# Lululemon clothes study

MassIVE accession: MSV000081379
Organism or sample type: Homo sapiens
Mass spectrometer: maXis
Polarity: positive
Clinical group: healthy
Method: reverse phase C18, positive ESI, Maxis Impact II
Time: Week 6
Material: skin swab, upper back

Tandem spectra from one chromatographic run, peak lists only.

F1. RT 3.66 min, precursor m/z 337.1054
Strong, >50% at m/z 337.1063.
Medium, 15-50% at m/z 222.9792 225.0657 260.9341 319.1339.
Weak, <15% at m/z 216.8719 237.1135 262.8710 270.8870 277.1404 320.2520.

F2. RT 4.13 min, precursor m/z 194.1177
Strong, >50% at m/z 135.0418 176.9816.
Medium, 15-50% at m/z 134.9458 137.0243 153.9715 157.9631 172.1154 174.9690 178.9940 194.1180.

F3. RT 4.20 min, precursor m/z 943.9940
Strong, >50% at m/z 943.9948.
Medium, 15-50% at m/z 348.8277 379.0898 645.7323 866.8657.
Weak, <15% at m/z 99.0532 233.1496 328.7609 329.9753 430.7006 507.1036 508.7687 562.3414 573.1937 583.1681 660.1945 682.7031 699.3924 760.6271 858.7056.

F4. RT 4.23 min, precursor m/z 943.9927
Strong, >50% at m/z 943.9965.
Medium, 15-50% at m/z 268.1699 353.1444 388.0761 545.9249 571.1931 726.6660 794.6624.
Weak, <15% at m/z 417.1496 545.1946 747.5027 768.8716 845.6719 888.5537 903.2528 920.6147 932.6237.

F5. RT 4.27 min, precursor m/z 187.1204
Strong, >50% at m/z 187.1203.
Medium, 15-50% at m/z 132.9153 158.0431 159.0913.
Weak, <15% at m/z 152.1137 170.9467.

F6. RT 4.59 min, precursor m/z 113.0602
Strong, >50% at m/z 113.0608.
Weak, <15% at m/z 112.8097 113.0234.

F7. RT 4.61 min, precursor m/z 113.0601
Strong, >50% at m/z 113.0605.

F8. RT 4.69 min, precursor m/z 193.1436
Strong, >50% at m/z 83.0733 176.9759.
Medium, 15-50% at m/z 82.0618 174.9723.
Weak, <15% at m/z 138.1245 140.9568 167.0198 168.9660.

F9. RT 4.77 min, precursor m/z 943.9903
Strong, >50% at m/z 943.9855.
Medium, 15-50% at m/z 182.0843 275.1353 363.0257 630.2360 723.7336.
Weak, <15% at m/z 292.0187 310.1443 402.9678 419.1009 433.9436 493.8728 582.3712 676.6766 690.6993 693.5338 709.6748 770.1932 774.0391 806.6323 830.1780 835.2811 836.6055 861.0665 900.6049 909.0272 919.8429 941.1712.

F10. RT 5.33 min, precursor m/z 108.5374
Strong, >50% at m/z 98.5126.
Medium, 15-50% at m/z 97.5133.
Weak, <15% at m/z 105.3806.

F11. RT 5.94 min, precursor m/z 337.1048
Strong, >50% at m/z 337.1046.
Medium, 15-50% at m/z 235.0965 258.9077 267.1531 329.8845.
Weak, <15% at m/z 255.8756 326.9216.

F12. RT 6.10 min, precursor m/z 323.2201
Strong, >50% at m/z 323.2205.
Medium, 15-50% at m/z 149.1292 321.2384.
Weak, <15% at m/z 115.1117 119.0832 309.9017 313.1319 314.1441 317.2331 321.3288.

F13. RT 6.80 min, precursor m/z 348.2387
Strong, >50% at m/z 121.0978 122.1035 135.1147 151.1011 166.9760 195.0142 200.1169 223.0925 230.8691 320.8871 324.9597 328.9350 329.2060 346.2297.
Medium, 15-50% at m/z 266.8546 311.1870 332.2953 333.2944.

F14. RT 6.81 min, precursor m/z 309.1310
Strong, >50% at m/z 309.1342.
Medium, 15-50% at m/z 178.1026 189.0098 212.9458 216.8871 249.1113 259.9352 289.0692 307.1883.
Weak, <15% at m/z 258.8607.

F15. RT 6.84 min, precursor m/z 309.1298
Strong, >50% at m/z 309.1301.
Medium, 15-50% at m/z 101.0593 119.0834 120.0917 127.0780 226.2506 307.2612.
Weak, <15% at m/z 167.1407 261.0598 282.0959 292.1651 307.0309 307.2193.

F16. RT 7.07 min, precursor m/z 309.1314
Strong, >50% at m/z 283.3245 309.1295.
Medium, 15-50% at m/z 157.9253 167.1405 200.8583 201.8587 255.0868 264.8670 266.9096 293.2415 293.2790 295.8527 303.1764 307.2086.

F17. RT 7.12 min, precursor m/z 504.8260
Strong, >50% at m/z 504.8304.
Medium, 15-50% at m/z 85.1003 89.0658 178.1104 218.9447 219.0567 269.1726 299.1815 318.9672 333.1810 336.2020 342.2024 369.3059 396.2244 426.7307 428.3037 435.1684 439.3243 449.8090 493.3287 502.3768 503.0989.
Weak, <15% at m/z 111.1175.

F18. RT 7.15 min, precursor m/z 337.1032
Strong, >50% at m/z 337.1047.
Medium, 15-50% at m/z 90.9986 97.0987 277.1269 311.9208 312.8747 321.0183.
Weak, <15% at m/z 300.8986 309.2115.

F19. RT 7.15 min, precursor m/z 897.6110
Strong, >50% at m/z 897.6125.
Weak, <15% at m/z 340.9722 353.2715 354.2716 422.7527 443.7715 457.3019 468.7648 470.5084 472.2336 556.6838 577.7654 610.3905 612.2271 639.3967 673.4671 683.9992 734.3950 809.5687 835.5787 836.5230 837.5255 876.6673 890.6321 893.6566 893.7313 894.9879 895.6076.

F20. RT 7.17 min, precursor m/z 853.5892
Strong, >50% at m/z 853.5865.
Weak, <15% at m/z 242.2562 249.9004 303.2354 355.1761 375.0994 393.2170 435.2512 455.1036 471.0363 484.7802 507.3554 584.4055 598.8109 601.0204 637.1237 678.4750 715.0109 720.7201 805.5463 815.2236 832.5959 837.5903 839.5107 849.5517 850.0161 850.6364 851.5574.

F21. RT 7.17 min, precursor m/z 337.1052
Strong, >50% at m/z 337.1043.
Medium, 15-50% at m/z 121.0998 148.0419 223.0061 252.8526 260.1274 266.8348 299.8843 311.1972 329.1802 335.2675.
Weak, <15% at m/z 335.0889.

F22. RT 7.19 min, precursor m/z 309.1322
Strong, >50% at m/z 309.1282.
Medium, 15-50% at m/z 111.1134 162.9045 258.8126 275.2612 277.8742 291.1689 293.1841 294.1772.
Weak, <15% at m/z 140.1564.

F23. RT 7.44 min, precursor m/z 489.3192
Strong, >50% at m/z 489.3255.
Medium, 15-50% at m/z 80.9668 89.0599 133.0899 134.0912 144.0782 177.1072 188.0962 220.9234 221.1378 234.0663 240.9192 253.9592 265.1753 309.1807 340.7525 447.2699 448.2012 486.8568 487.2084.
Weak, <15% at m/z 185.0117 255.2684 289.1516 309.8534 315.1128 455.3377 481.2527 487.3733.

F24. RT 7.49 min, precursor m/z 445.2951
Strong, >50% at m/z 445.3016.
Medium, 15-50% at m/z 85.1021 89.0584 97.1087 111.1196 133.0853 177.1150 223.0032 235.0483 276.9816 297.1765 310.1689 327.9928 339.2321 362.9498 363.7090 377.2161 434.3046 436.1825 440.0800 442.7913 443.2733.

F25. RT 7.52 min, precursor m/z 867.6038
Strong, >50% at m/z 867.5957.
Medium, 15-50% at m/z 133.0871 312.8741 353.2185 432.8557 551.4235 767.5176 832.9543 863.5574 863.5927 864.5436 865.5675.
Weak, <15% at m/z 274.9229 383.8264 485.2522 557.3033 656.6162 754.6179 818.5734 850.7856 861.7645 863.0980 863.5735 863.8938 864.2685 866.0082.

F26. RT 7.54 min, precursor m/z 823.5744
Strong, >50% at m/z 823.5764.
Weak, <15% at m/z 127.0238 197.9530 240.1001 281.9179 392.2020 419.2181 486.9741 618.1493 730.5626 763.0178 778.0204 804.5334 805.0192 810.2826 813.3694 817.4069 819.5977 819.6666 821.2489 821.8539 822.0176.

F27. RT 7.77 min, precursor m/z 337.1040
Strong, >50% at m/z 337.1046.
Medium, 15-50% at m/z 337.0468.

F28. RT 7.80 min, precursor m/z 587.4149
Strong, >50% at m/z 587.4097.
Medium, 15-50% at m/z 224.1380.
Weak, <15% at m/z 126.0297 166.9942 185.8879 235.9349 242.8553 282.1665 442.7417 451.2001 478.9756 483.3790 565.3604 566.8908 568.6608 569.5017 584.3152 585.2543 585.3170.

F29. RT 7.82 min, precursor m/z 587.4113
Strong, >50% at m/z 587.4113.
Medium, 15-50% at m/z 413.2959 510.4564.
Weak, <15% at m/z 270.7567 337.2330 374.3215 379.7933 400.9124 449.3113 474.1892 513.7282 513.7598 515.3318 517.1282 519.8762 527.3908 559.7396 569.5066 584.4646 584.5464 585.2538.

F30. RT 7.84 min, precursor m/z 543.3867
Strong, >50% at m/z 543.3857.
Medium, 15-50% at m/z 214.1561 218.9211 426.2330 483.3652 484.3771 541.2416.
Weak, <15% at m/z 191.9063 220.8731 245.0010 462.2863 465.7869 504.9453 524.8228 541.4078.

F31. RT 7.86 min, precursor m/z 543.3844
Strong, >50% at m/z 543.3867.
Medium, 15-50% at m/z 157.1233 176.1307 183.1017 184.0785 190.8953 207.0156 255.2781 277.0979 284.8052 322.8810 357.1498 407.2973 461.2726 469.4004 498.7847.
Weak, <15% at m/z 221.1516 315.3428 322.2122 430.8052 431.8020 462.2825 541.2693.

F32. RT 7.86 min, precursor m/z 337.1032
Strong, >50% at m/z 337.1013.
Weak, <15% at m/z 291.9883.

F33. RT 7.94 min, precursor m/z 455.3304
Strong, >50% at m/z 455.3324.
Medium, 15-50% at m/z 184.8922 237.8438 382.3033.
Weak, <15% at m/z 295.9552 300.8401 453.2994.

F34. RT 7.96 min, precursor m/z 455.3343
Strong, >50% at m/z 455.3374.
Medium, 15-50% at m/z 81.0275 236.1024 257.2283 284.8110 315.9681 370.7684 375.9825 388.7706 453.3118.
Weak, <15% at m/z 197.9335 254.8956 394.3387 401.2259 435.3835.

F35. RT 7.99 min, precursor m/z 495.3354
Strong, >50% at m/z 495.3378.
Medium, 15-50% at m/z 115.1124 117.0880 173.1553 185.1387 231.1924 462.0158 485.1436 487.3481.
Weak, <15% at m/z 174.1615 242.8545 283.0193 290.2410 327.2318 328.2484 331.2065 381.2682 385.1471 397.7353 428.7192 448.2972 475.3244.

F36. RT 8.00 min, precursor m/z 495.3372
Strong, >50% at m/z 495.3422.
Medium, 15-50% at m/z 470.1124.
Weak, <15% at m/z 81.0313 162.9095 173.1410 174.1514 177.1417 238.2007 251.0605 251.1899 255.1603 331.2181 339.2654 371.2451 382.2730 420.3619 429.3142 458.7097 479.4199 486.1761 487.3097.

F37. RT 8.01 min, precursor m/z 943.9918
Strong, >50% at m/z 115.1108 943.9908.
Medium, 15-50% at m/z 175.1357 231.1915 233.1897 239.0836 405.3102 407.2972 430.7596 481.3623 525.0147 711.2837 769.6632 817.5746 901.0896 906.6577 906.7596 928.9561.
Weak, <15% at m/z 232.2024 249.2180 365.2795 401.8176 476.4420 541.3896 614.8284 773.1644 908.1215 908.6076.

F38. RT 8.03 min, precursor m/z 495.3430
Strong, >50% at m/z 495.3414.
Medium, 15-50% at m/z 169.0435 173.1592 219.2069 270.3303 444.7378 444.7756 445.7126 484.7320 492.8376.
Weak, <15% at m/z 217.1771 249.1957 302.8125 344.8486 429.7636 430.2881 472.0916.

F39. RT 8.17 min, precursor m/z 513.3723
Strong, >50% at m/z 117.0919 173.1527 513.3778.
Medium, 15-50% at m/z 81.0330 101.0953 115.1100 115.1375 118.0945 157.1236 175.1293 177.1335 214.1531 231.1956 249.2051 250.2121 272.7060 311.2225 314.2152 318.8638 335.8038 369.2639 387.2766 407.3208 424.3272 430.2757 468.9295 488.3251 503.3621.

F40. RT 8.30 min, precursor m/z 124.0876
Strong, >50% at m/z 124.0860.
Weak, <15% at m/z 96.0829.

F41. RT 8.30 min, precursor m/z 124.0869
Strong, >50% at m/z 124.0863.
Medium, 15-50% at m/z 77.9280.

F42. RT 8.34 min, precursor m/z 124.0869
Strong, >50% at m/z 124.0867.
Weak, <15% at m/z 123.0870 124.0455.

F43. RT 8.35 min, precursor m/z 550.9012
Strong, >50% at m/z 115.1122 173.1535 214.1549 550.9021.
Medium, 15-50% at m/z 81.0294 99.0770 101.0942 117.0945 119.9585 174.1590 175.1369 223.1577 231.1916 233.1985 292.2975 302.2201 302.7188 309.2364 369.2634 371.2368 413.2665 417.8010 447.3100 501.3346 501.3712 505.3193 541.5186.
Weak, <15% at m/z 116.1153.

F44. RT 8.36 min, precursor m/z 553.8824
Strong, >50% at m/z 553.8843.
Weak, <15% at m/z 115.0926 115.1106 117.0902 157.1205 173.1539 231.1987 233.1681 243.1776 271.1493 301.7148 330.2434 369.2672 370.2705 389.2526 417.2232 419.7939 428.3073 428.3444 429.2820 487.3133 543.8567 550.9435 551.6274.

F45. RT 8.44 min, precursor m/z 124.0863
Strong, >50% at m/z 124.0873.
Weak, <15% at m/z 89.0413.

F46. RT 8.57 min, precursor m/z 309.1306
Strong, >50% at m/z 309.1292.
Weak, <15% at m/z 99.0672 140.9070 153.1693 173.0257 262.8649 265.1623 269.8460.

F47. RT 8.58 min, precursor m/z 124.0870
Strong, >50% at m/z 124.0872.
Weak, <15% at m/z 123.0383 123.0910 123.9679 124.0366.

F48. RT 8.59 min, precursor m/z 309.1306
Strong, >50% at m/z 309.1288.
Medium, 15-50% at m/z 287.0916.

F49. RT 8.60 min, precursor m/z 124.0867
Strong, >50% at m/z 124.0871.
Weak, <15% at m/z 123.0516 123.0923 124.0389.

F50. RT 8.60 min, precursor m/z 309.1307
Strong, >50% at m/z 309.1295.
Weak, <15% at m/z 184.8841 227.0688 253.2166 307.1246.

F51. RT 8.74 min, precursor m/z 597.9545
Strong, >50% at m/z 115.0761 115.1137 117.0920 173.1535.
Medium, 15-50% at m/z 76.0792 77.0655 101.0963 159.1379 174.1593 175.1331 190.1337 214.1474 231.1945 233.1753 234.1728 291.2148 307.2506 311.2210 331.2432 347.2776 365.2906 371.2422 422.3278 429.2866 430.2716 487.3164 543.3722 564.7440.
